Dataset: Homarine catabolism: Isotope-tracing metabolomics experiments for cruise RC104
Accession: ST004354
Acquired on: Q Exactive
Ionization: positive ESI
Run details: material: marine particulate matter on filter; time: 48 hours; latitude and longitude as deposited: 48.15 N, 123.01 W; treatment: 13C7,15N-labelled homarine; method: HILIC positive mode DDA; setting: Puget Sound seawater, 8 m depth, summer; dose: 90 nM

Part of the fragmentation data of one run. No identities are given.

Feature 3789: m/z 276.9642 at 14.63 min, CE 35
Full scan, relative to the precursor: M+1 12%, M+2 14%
57.0706:63 58.9262:41 82.0143:66 100.0246:176 155.9810:125 173.9916:213 178.1311:66 178.8353:48 178.9971:355 179.9810:561 197.0078:403 197.9918:999 215.9743:317 235.1690:62 235.1885:494 239.7271:51 269.0517:41

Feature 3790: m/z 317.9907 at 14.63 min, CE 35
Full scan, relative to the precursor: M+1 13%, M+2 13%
62.9421:115 86.9459:146 93.9765:147 146.1139:130 159.0443:162 178.9976:182 179.9813:212 191.1405:142 197.0077:263 197.9919:315 211.2536:136 230.0341:200 248.0439:455 254.0326:221 270.0649:160 272.0434:191 272.0801:157 278.9985:127 287.2505:155 290.0905:693 295.0966:464 313.1065:999

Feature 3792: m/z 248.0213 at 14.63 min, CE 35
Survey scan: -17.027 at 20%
67.0338:198 75.9946:184 84.0067:171 114.0313:157 133.0277:999 191.8743:171

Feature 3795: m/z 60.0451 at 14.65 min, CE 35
60.0451:999 60.0582:334 60.0645:967

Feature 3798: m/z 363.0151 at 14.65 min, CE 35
62.0238:31 65.0502:31 133.0278:999 226.9577:37 230.9957:53 254.0237:31

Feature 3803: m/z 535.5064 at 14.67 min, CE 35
56.8981:70 123.1496:64 133.0278:999 165.9627:62 207.1450:68 220.8593:168 230.9955:206 237.9715:63 248.0214:761 255.9835:81 282.7521:69 299.0624:132 308.9797:64 334.6510:69 335.9391:155 363.0154:299 379.2158:70 379.2423:83

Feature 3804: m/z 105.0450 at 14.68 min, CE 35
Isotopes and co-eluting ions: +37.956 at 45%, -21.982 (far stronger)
57.1633:947 57.2462:823 57.2794:736 61.5531:798 61.7241:789 63.1765:711 65.5596:886 67.1212:925 68.5303:830 83.1650:766 92.8579:792 101.9094:999

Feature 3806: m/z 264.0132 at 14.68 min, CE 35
86.9742:228 92.0575:233 108.0574:225 115.9124:231 120.0143:671 138.0245:251 143.0305:251 155.0441:268 176.9355:440 178.9971:244 179.9814:238 194.9462:949 197.0076:410 197.9918:999 199.9520:255 199.9886:420 217.9617:454 217.9986:487 219.1988:455 219.2110:484 250.3086:221

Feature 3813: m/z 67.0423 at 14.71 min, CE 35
50.8585:975 51.9350:939 58.9803:999 59.1287:791 61.2531:857 61.3202:851 63.0794:862 63.7477:940

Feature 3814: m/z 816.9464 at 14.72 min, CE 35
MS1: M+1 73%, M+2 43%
59.9421:86 93.8780:103 96.9408:90 133.0279:654 213.8458:999 213.8589:469 229.9759:85 230.9950:188 248.0216:342 252.9652:300 270.9753:113 310.9306:94 350.9320:179 368.9426:232 409.8732:129 465.9258:309 469.9207:110 485.8029:105 489.8257:138 531.8323:97 580.9155:151 625.8698:113

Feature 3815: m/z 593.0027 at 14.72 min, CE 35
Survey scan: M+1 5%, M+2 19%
116.0016:47 133.0279:886 165.8014:22 201.1811:19 208.0585:21 217.7651:87 230.9949:239 248.0216:999 298.9431:23 363.0159:65 368.8418:21 396.1537:22 417.3889:25 417.6505:26 549.0714:21 550.6358:20 567.3174:25

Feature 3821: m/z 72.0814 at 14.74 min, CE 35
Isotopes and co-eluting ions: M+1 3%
55.0551:149 57.0581:47 72.0815:999

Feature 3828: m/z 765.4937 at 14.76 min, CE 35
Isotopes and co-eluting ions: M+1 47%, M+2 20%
55.0536:18 55.0760:18 116.0015:20 133.0279:999 142.1569:18 154.1012:16 168.8115:19 181.9736:21 223.8416:16 226.9681:17 230.9951:231 245.9434:18 248.0216:926 345.9892:48 363.0154:256 423.1981:17 440.1141:19 446.8569:18 460.9833:22 478.0098:174 593.0027:192 707.9937:48

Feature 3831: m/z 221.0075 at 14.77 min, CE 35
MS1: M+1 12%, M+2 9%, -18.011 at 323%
56.9655:31 82.0145:51 82.0169:11 100.0248:324 118.0352:439 123.0405:11 136.0456:308 141.0509:16 156.9655:11 159.0943:13 162.0993:23 174.9387:90 174.9466:14 179.9812:392 190.9525:11 192.9491:162 192.9576:23 197.9543:25 197.9918:999 198.9926:21 202.9971:84 215.7507:36 215.9646:47 216.0024:375 221.0075:97

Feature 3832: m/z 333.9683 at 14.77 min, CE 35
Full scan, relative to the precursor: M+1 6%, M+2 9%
70.0517:166 110.8772:174 172.8550:184 173.9937:240 189.0107:213 237.9953:194 269.9261:515 287.9366:482 288.0574:999 306.0692:594 322.3991:187 328.7220:197

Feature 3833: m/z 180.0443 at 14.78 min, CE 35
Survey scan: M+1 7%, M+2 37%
56.9656:226 57.0706:32 66.9835:22 82.0143:62 85.9686:25 97.9917:83 98.8688:21 100.0247:999 101.0253:21 116.0020:187 118.0351:752 119.0358:30 123.0404:75 134.0125:418 136.0454:58 141.0509:44 152.0228:121 156.9654:34 157.0285:45 174.9388:55 174.9759:92

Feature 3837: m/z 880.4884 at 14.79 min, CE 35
63.0387:28 78.8718:28 95.1284:26 106.0153:31 115.9659:28 127.8428:27 133.0279:999 161.8498:27 230.9952:340 248.0216:982 345.9894:45 363.0155:376 465.7397:27 478.0091:127 590.3228:31 593.0044:202 707.9965:195

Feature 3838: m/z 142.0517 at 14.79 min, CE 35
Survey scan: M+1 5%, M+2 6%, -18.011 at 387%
63.9425:361 80.0545:373 96.0527:918 137.0017:999

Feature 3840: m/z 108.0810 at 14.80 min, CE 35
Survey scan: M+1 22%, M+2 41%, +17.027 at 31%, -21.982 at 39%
67.0549:21 86.0951:17 108.0811:999

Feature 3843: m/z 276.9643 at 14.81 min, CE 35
50.0547:42 82.0142:53 98.8913:47 100.0248:145 118.0351:59 125.1424:45 127.0811:45 139.8683:47 155.9814:158 173.9918:195 178.9971:323 179.9812:639 197.0077:344 197.9918:999 215.9677:193 215.9813:191 222.8491:53 235.1886:448 272.0302:49

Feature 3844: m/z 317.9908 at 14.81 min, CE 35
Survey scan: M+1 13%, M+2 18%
173.9923:118 178.9973:156 179.9810:167 197.0079:224 197.9921:399 215.1441:999 230.0322:146 236.0476:98 248.0438:451 254.0331:184 272.0796:179 288.0754:167 290.0898:540 295.0960:598 313.1063:906

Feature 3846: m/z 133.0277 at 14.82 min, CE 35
50.2290:840 57.3740:799 59.2436:720 65.8450:999 69.4552:978 82.5403:795 105.2718:819 111.4099:774 112.0210:763 128.9309:821

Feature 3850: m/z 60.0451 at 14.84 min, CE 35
60.0452:999 60.0582:308 60.0645:934

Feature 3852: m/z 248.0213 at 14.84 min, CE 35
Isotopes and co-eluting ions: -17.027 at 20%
62.0749:196 107.0914:264 120.1392:225 133.0278:999 226.9811:220

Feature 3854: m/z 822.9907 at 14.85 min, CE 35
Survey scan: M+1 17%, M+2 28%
116.0015:13 133.0278:886 221.0869:20 230.9950:293 248.0215:999 345.9886:115 351.1364:11 363.0152:641 460.9833:26 478.0094:108 593.0042:41 707.9970:18

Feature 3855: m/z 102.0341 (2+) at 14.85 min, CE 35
53.9736:88 56.0503:86 56.6113:85 56.9656:999 58.0605:83 58.0659:149 59.0612:128 60.9585:965 66.3013:100 67.5106:265 68.9851:84 69.0498:83 72.0199:86 74.0607:506 74.0972:640 76.5157:95 79.0185:994 84.0450:127 88.0237:871 90.5263:201 97.0080:181 102.0343:83 123.6810:82 126.4962:80 129.5555:84 138.4519:89 157.9287:93 203.7297:114

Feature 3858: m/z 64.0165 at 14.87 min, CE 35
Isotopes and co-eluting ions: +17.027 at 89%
55.0852:999 58.6149:877 59.0413:963

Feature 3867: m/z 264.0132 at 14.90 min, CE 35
117.1487:184 118.0348:278 120.0145:539 138.0250:420 143.0303:364 146.1917:193 150.0781:200 158.8781:227 173.9920:274 176.9359:394 179.9810:268 194.9464:567 197.0075:279 197.9921:864 199.9526:237 199.9890:304 217.9622:381 217.9983:398 218.9040:999 223.0049:247

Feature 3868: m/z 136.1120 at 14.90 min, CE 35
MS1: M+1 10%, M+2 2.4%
121.0887:20 136.1121:999

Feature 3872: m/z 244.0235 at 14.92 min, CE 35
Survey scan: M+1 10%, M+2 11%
82.0144:132 100.0248:420 118.0352:187 158.1096:10 161.9708:13 179.9811:503 197.9917:999 202.9972:155 220.7659:23 221.0076:178

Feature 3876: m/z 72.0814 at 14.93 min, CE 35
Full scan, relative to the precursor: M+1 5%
55.0550:137 57.0581:52 72.0815:999

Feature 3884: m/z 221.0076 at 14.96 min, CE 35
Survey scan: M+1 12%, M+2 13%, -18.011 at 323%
56.9655:33 82.0145:51 83.0626:14 100.0248:421 104.1308:12 118.0352:499 122.1645:12 123.0406:19 131.9286:11 136.0455:272 141.0511:28 156.9283:14 159.0616:14 162.0996:44 174.9386:89 174.9464:22 178.9963:13 179.9811:476 180.9812:16 192.9492:195 192.9579:31 197.9549:32 197.9918:999 198.9924:12 202.9973:92 215.9653:50 216.0024:364 221.0078:133

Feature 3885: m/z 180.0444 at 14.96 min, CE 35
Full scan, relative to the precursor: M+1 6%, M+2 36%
55.9417:21 56.9656:427 57.0706:36 74.9760:27 82.0143:45 83.0275:27 94.9587:25 97.9919:169 100.0248:999 101.0254:32 116.0022:410 118.0352:809 120.0807:31 123.0405:67 134.0126:680 136.0457:60 139.0178:56 141.0510:57 152.0231:183 156.9651:49 157.0287:143 174.9386:57 174.9759:72 174.9924:36

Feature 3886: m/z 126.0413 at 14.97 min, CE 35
80.9848:266 85.0514:425 88.9135:259 101.0256:940 101.0759:257 102.0224:794 103.0258:914 107.8448:249 109.0053:823 119.0362:786 120.0328:959 121.0152:999 121.0362:695

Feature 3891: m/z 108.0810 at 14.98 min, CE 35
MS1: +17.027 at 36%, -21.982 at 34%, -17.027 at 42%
56.2707:16 62.3696:16 69.1400:17 78.6390:17 108.0811:999

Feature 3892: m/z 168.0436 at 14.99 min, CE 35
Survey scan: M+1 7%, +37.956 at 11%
50.9059:25 55.9355:26 58.0316:23 58.9559:23 69.0077:23 72.0598:34 81.9244:24 82.0299:26 84.0119:66 91.0497:23 102.0223:807 104.0017:45 104.0384:26 119.0357:37 120.0326:660 121.0875:26 122.0120:385 125.0380:69 127.0176:30 140.0222:145 143.0483:71 144.9696:27 145.0278:999 163.0204:73 163.0382:309 168.0438:148

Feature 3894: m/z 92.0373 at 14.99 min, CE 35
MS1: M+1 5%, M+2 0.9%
50.1995:76 52.0190:999 52.2042:108 64.9613:88 65.0267:212 66.5795:102 70.7079:69

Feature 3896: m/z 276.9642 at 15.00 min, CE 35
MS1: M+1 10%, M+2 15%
57.0706:113 61.9185:40 72.8791:38 100.0246:172 118.0352:111 133.0546:41 155.9814:101 162.0995:80 173.9917:252 177.1277:44 178.1302:56 178.9972:270 179.9811:455 197.0077:349 197.9917:999 202.9978:49 203.0976:38 221.0076:90 234.1942:76 235.1883:844 271.9599:72

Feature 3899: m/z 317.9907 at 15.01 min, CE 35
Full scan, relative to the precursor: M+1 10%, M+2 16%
128.0564:58 158.8680:65 178.9974:71 179.9813:95 197.0077:102 197.9920:177 201.0069:119 207.8378:58 219.0171:140 220.0073:64 220.0180:206 222.7559:57 230.0332:220 248.0437:679 254.0337:212 258.8655:55 268.0486:107 270.0645:250 272.0435:112 272.0807:124 280.3118:55 286.0589:96 288.0752:224 290.0905:801 293.0815:57 295.0958:900 307.0867:59 313.1067:999

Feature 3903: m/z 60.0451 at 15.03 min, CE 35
60.0452:999 60.0582:317 60.0645:950

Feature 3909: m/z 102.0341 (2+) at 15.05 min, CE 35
50.6341:65 55.6540:68 56.9019:69 56.9656:748 58.0658:217 60.6155:73 60.9584:977 62.8510:70 67.5105:342 72.0813:162 74.0607:395 74.0971:647 75.4014:75 76.5159:178 79.0185:999 84.0450:101 84.0814:86 88.0237:706 90.5092:70 90.5262:124 97.0080:191 103.8043:80 114.1032:72 118.7708:71 126.2802:72 129.8422:81 158.5273:98 174.5993:72

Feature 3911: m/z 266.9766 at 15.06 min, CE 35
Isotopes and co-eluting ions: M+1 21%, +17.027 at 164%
94.9479:51 98.9845:78 120.0144:999 122.8617:60 138.0247:560 141.0964:55 143.0300:115 155.9813:70 163.1341:55 173.9915:113 204.0272:56 219.1923:181 243.9611:398

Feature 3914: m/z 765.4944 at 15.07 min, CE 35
61.8903:242 76.0507:233 117.8669:195 133.0279:999 137.9426:180 195.7937:206 219.0374:560 219.0498:360 223.2493:188 248.0217:753 345.9896:256 358.1723:218 363.0161:393 657.4774:197

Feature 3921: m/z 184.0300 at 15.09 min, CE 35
60.0815:185 71.0736:34 86.0970:999 93.8675:18 98.0969:25 98.9846:41 100.0246:17 104.1071:24 117.0513:75 118.0351:71 119.9879:169 120.0325:17 125.0000:675 135.0615:60 136.0455:41 137.9712:18 137.9982:361 138.0432:17 143.0040:34 143.0302:33 155.0074:29 156.0078:67 161.0143:121 161.0407:102 178.0232:18 178.9474:25 179.0235:28 179.0512:63

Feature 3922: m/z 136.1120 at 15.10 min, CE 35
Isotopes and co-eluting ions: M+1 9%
121.0888:22 136.1121:999

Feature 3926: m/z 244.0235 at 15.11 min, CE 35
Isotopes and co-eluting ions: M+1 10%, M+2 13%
82.0144:104 100.0248:393 118.0351:176 161.9709:13 179.9810:439 197.9916:999 202.9970:124 215.9568:26 218.8505:26 221.0075:165 233.9668:19 238.9720:19

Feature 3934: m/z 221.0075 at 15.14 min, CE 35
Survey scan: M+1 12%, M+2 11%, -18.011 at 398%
56.9655:36 71.0817:12 82.0144:47 82.9241:11 85.9713:11 100.0248:401 111.0345:11 118.0352:432 136.0455:225 138.9641:13 141.0511:26 156.9281:13 159.0613:14 161.0131:12 161.9706:16 162.0996:58 174.9387:89 174.9466:20 179.9811:474 183.9946:11 192.9492:180 197.9546:43 197.9918:999 202.9971:119 210.9605:14 215.9655:58 216.0024:272 221.0074:139

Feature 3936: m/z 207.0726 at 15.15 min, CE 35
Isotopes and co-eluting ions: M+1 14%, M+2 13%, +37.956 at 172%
50.9191:119 51.0106:120 68.9755:135 100.0246:245 102.0223:922 118.0353:122 120.0326:653 143.0305:533 151.1232:135 161.0406:200 183.9748:438 183.9826:255 197.1191:133 201.9846:999 201.9943:184 202.0229:220

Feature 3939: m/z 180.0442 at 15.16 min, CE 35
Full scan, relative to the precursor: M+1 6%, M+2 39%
56.9655:533 78.0274:36 82.0144:107 97.9917:235 100.0247:969 116.0021:571 118.0351:790 123.0407:72 134.0125:999 139.0178:83 141.0507:44 152.0232:351 153.0097:92 157.0286:122 174.9758:61 174.9839:37

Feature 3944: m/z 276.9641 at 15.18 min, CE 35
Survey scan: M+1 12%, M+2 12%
57.0706:126 58.0739:41 78.9923:30 100.0247:60 123.8793:30 127.0730:43 150.8127:28 161.0961:38 162.0995:87 173.9917:52 177.1277:41 178.1307:108 178.9967:112 179.9804:142 186.8524:34 197.0078:130 197.9919:405 213.9239:29 218.1625:71 221.1363:72 234.1829:56 234.1940:101 235.1885:999 236.8326:29 248.9435:42 253.9496:55 271.9584:59

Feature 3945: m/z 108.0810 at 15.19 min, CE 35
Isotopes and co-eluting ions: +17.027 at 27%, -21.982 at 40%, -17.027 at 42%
50.0823:15 72.3308:23 75.1558:16 82.4150:17 86.0141:16 95.2691:16 97.4491:17 104.3621:17 108.0811:999
